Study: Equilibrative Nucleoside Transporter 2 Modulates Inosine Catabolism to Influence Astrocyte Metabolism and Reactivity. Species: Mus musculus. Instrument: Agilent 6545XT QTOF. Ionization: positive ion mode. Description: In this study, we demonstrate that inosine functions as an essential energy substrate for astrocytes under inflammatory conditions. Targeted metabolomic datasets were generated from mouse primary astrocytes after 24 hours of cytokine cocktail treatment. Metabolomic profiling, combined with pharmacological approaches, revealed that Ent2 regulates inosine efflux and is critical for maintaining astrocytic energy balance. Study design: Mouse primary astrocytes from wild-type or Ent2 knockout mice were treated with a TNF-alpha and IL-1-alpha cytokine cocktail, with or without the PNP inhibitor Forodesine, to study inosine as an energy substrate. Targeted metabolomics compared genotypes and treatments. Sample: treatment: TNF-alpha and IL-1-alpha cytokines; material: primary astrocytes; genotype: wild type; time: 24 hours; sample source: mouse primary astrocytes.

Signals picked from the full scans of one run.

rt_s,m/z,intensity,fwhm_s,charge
563,109.064,3.4e2,20,-
563,84.045,3.4e2,7,-
563,143.154,3.3e2,5,-
564,165.053,2.9e2,3,-
564,320.873,2.8e2,5,-
565,330.231,1.1e3,37,-
565,111.080,5.7e2,21,-
566,375.097,3.6e2,17,-
567,123.116,2.6e2,4,-
568,250.986,3.3e2,14,-
569,84.045,3.0e2,7,-
570,78.984,1.0e3,194,-
571,430.160,2.8e2,18,-
572,55.054,3.8e2,21,-
573,79.054,3.6e2,13,-
574,108.044,3.3e2,3,-
575,184.073,4.8e2,116,-
576,320.873,3.2e2,5,-
577,136.062,4.7e2,9,-
578,139.075,3.2e2,20,-
578,123.055,2.8e2,6,-
578,222.112,7.0e2,254,-
579,235.060,5.4e2,154,-
579,182.081,3.6e2,6,-
579,143.154,2.6e2,3,-
579,413.264,3.3e2,17,-
580,84.045,2.9e2,2,-
580,137.097,2.9e2,4,-
581,152.070,2.4e2,3,-
583,153.091,3.9e2,42,-
585,165.054,2.9e2,3,-
586,109.065,4.1e2,3,-
586,141.091,3.0e2,6,-
587,107.086,3.1e2,6,-
588,137.096,3.3e2,10,-
588,128.125,2.8e2,3,-
589,130.159,3.7e2,5,-
590,112.077,2.4e2,4,-
591,128.070,4.1e2,14,-
592,136.062,3.6e2,24,-
